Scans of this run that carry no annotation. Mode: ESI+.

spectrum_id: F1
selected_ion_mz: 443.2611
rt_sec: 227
data:
- {m_z: 126.0586, i: 0.04}
- {m_z: 157.1056, i: 0.05}
- {m_z: 207.1000, i: 0.04}
- {m_z: 216.1553, i: 0.04}
- {m_z: 228.1699, i: 0.04}
- {m_z: 234.1272, i: 0.06}
- {m_z: 236.1329, i: 0.05}
- {m_z: 253.1031, i: 0.08}
- {m_z: 259.1596, i: 0.04}
- {m_z: 269.1418, i: 0.04}
- {m_z: 338.2224, i: 0.04}
- {m_z: 378.2330, i: 0.05}
- {m_z: 441.2461, i: 0.27}
- {m_z: 443.2621, i: 1.00}

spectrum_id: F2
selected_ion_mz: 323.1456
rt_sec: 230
data:
- {m_z: 95.0867, i: 0.10}
- {m_z: 109.1035, i: 0.20}
- {m_z: 152.0565, i: 0.17}
- {m_z: 155.1082, i: 0.18}
- {m_z: 156.1140, i: 0.11}
- {m_z: 173.1201, i: 0.17}
- {m_z: 262.1769, i: 0.10}
- {m_z: 272.1926, i: 0.20}
- {m_z: 276.1402, i: 0.16}
- {m_z: 290.2074, i: 0.38}
- {m_z: 291.2179, i: 0.15}
- {m_z: 304.1861, i: 0.12}
- {m_z: 306.2079, i: 0.11}
- {m_z: 323.1441, i: 1.00}

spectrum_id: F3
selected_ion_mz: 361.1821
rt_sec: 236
data:
- {m_z: 149.0917, i: 0.03}
- {m_z: 165.0869, i: 0.04}
- {m_z: 185.0630, i: 0.03}
- {m_z: 185.1185, i: 0.21}
- {m_z: 187.0613, i: 0.10}
- {m_z: 193.0418, i: 0.04}
- {m_z: 199.0556, i: 0.10}
- {m_z: 259.0812, i: 0.03}
- {m_z: 287.1141, i: 0.03}
- {m_z: 303.1758, i: 0.29}
- {m_z: 304.1861, i: 0.05}
- {m_z: 331.1685, i: 0.03}
- {m_z: 331.2086, i: 0.03}
- {m_z: 361.1837, i: 1.00}

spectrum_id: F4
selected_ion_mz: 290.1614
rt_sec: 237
data:
- {m_z: 152.0604, i: 0.05}
- {m_z: 176.0589, i: 0.81}
- {m_z: 177.0571, i: 0.10}
- {m_z: 188.0498, i: 0.08}
- {m_z: 189.0659, i: 0.09}
- {m_z: 190.0677, i: 0.05}
- {m_z: 202.0742, i: 0.23}
- {m_z: 203.0772, i: 0.07}
- {m_z: 204.0535, i: 0.37}
- {m_z: 205.0603, i: 0.07}
- {m_z: 258.1260, i: 0.07}
- {m_z: 260.1499, i: 0.07}
- {m_z: 274.2189, i: 0.13}
- {m_z: 290.1597, i: 1.00}

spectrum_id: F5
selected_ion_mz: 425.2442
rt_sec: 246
data:
- {m_z: 152.0607, i: 0.08}
- {m_z: 206.1295, i: 0.07}
- {m_z: 225.1125, i: 0.08}
- {m_z: 269.1390, i: 0.11}
- {m_z: 272.1628, i: 0.06}
- {m_z: 292.1911, i: 0.07}
- {m_z: 311.1569, i: 0.06}
- {m_z: 315.1630, i: 0.06}
- {m_z: 316.1916, i: 0.07}
- {m_z: 332.1757, i: 0.06}
- {m_z: 351.2427, i: 0.07}
- {m_z: 405.2256, i: 0.07}
- {m_z: 423.2347, i: 0.25}
- {m_z: 425.2478, i: 1.00}

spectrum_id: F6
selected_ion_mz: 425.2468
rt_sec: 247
data:
- {m_z: 151.0889, i: 0.07}
- {m_z: 171.0388, i: 0.08}
- {m_z: 175.1191, i: 0.06}
- {m_z: 178.1547, i: 0.06}
- {m_z: 193.1242, i: 0.06}
- {m_z: 249.1031, i: 0.07}
- {m_z: 329.1354, i: 0.06}
- {m_z: 363.1800, i: 0.07}
- {m_z: 380.2413, i: 0.06}
- {m_z: 407.2414, i: 0.08}
- {m_z: 408.2073, i: 0.06}
- {m_z: 408.2419, i: 0.08}
- {m_z: 423.2247, i: 0.33}
- {m_z: 425.2515, i: 1.00}

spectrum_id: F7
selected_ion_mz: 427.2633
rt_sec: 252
data:
- {m_z: 123.0854, i: 0.03}
- {m_z: 152.0562, i: 0.03}
- {m_z: 193.1254, i: 0.03}
- {m_z: 209.0765, i: 0.03}
- {m_z: 225.0180, i: 0.03}
- {m_z: 225.1096, i: 0.69}
- {m_z: 226.1140, i: 0.08}
- {m_z: 298.1748, i: 0.03}
- {m_z: 329.1772, i: 0.03}
- {m_z: 353.2210, i: 0.03}
- {m_z: 354.2372, i: 0.03}
- {m_z: 396.2355, i: 0.03}
- {m_z: 425.2484, i: 0.37}
- {m_z: 427.2678, i: 1.00}

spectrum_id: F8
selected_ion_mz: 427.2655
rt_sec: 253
data:
- {m_z: 95.0878, i: 0.02}
- {m_z: 145.0672, i: 0.01}
- {m_z: 153.1064, i: 0.01}
- {m_z: 225.1081, i: 0.13}
- {m_z: 239.1291, i: 0.01}
- {m_z: 269.1432, i: 0.02}
- {m_z: 297.1357, i: 0.01}
- {m_z: 299.1519, i: 0.02}
- {m_z: 301.2072, i: 0.01}
- {m_z: 334.2251, i: 0.01}
- {m_z: 366.2695, i: 0.02}
- {m_z: 395.2425, i: 0.01}
- {m_z: 425.2479, i: 0.16}
- {m_z: 427.2634, i: 1.00}

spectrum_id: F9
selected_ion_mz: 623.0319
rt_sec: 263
data:
- {m_z: 287.9422, i: 0.07}
- {m_z: 289.9416, i: 0.10}
- {m_z: 331.9534, i: 0.14}
- {m_z: 351.9577, i: 0.14}
- {m_z: 393.9713, i: 0.21}
- {m_z: 413.9725, i: 0.15}
- {m_z: 415.9736, i: 0.17}
- {m_z: 455.9855, i: 0.22}
- {m_z: 475.9951, i: 0.22}
- {m_z: 477.9888, i: 0.40}
- {m_z: 540.0051, i: 1.00}
- {m_z: 540.9978, i: 0.11}
- {m_z: 558.0179, i: 0.33}
- {m_z: 623.0327, i: 0.99}

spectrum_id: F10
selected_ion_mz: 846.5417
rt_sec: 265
data:
- {m_z: 208.0657, i: 0.07}
- {m_z: 337.2523, i: 0.29}
- {m_z: 338.2559, i: 0.07}
- {m_z: 387.2022, i: 0.06}
- {m_z: 427.2538, i: 0.04}
- {m_z: 441.2077, i: 0.07}
- {m_z: 462.2669, i: 1.00}
- {m_z: 463.2711, i: 0.31}
- {m_z: 464.2656, i: 0.09}
- {m_z: 480.2762, i: 0.36}
- {m_z: 481.2809, i: 0.13}
- {m_z: 498.2887, i: 0.15}
- {m_z: 499.2944, i: 0.05}
- {m_z: 516.2974, i: 0.11}

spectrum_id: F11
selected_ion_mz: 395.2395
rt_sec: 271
data:
- {m_z: 107.0790, i: 0.07}
- {m_z: 157.1054, i: 0.08}
- {m_z: 175.1109, i: 0.08}
- {m_z: 195.1467, i: 0.09}
- {m_z: 201.0916, i: 0.10}
- {m_z: 204.1005, i: 0.08}
- {m_z: 220.1798, i: 0.07}
- {m_z: 239.1272, i: 0.08}
- {m_z: 257.1546, i: 0.08}
- {m_z: 305.2565, i: 0.09}
- {m_z: 349.2255, i: 0.08}
- {m_z: 364.2522, i: 0.15}
- {m_z: 393.2155, i: 0.20}
- {m_z: 395.2400, i: 1.00}

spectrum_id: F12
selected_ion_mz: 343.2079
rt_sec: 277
data:
- {m_z: 109.1021, i: 0.08}
- {m_z: 131.0838, i: 0.12}
- {m_z: 135.0764, i: 0.11}
- {m_z: 135.1220, i: 0.10}
- {m_z: 145.1083, i: 0.08}
- {m_z: 187.1531, i: 0.10}
- {m_z: 245.0678, i: 0.13}
- {m_z: 251.1947, i: 0.10}
- {m_z: 273.0883, i: 0.08}
- {m_z: 291.1148, i: 0.16}
- {m_z: 309.2169, i: 0.09}
- {m_z: 327.0715, i: 0.15}
- {m_z: 341.2809, i: 0.09}
- {m_z: 343.2077, i: 1.00}

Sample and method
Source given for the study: animalia
Acquired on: maXis
Preparation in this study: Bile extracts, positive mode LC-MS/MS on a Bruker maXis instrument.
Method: positive mode LC-MS/MS, maXis
Material: bile
Dataset: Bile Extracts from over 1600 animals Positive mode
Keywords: Bile Acids, Animals, Bile Salts
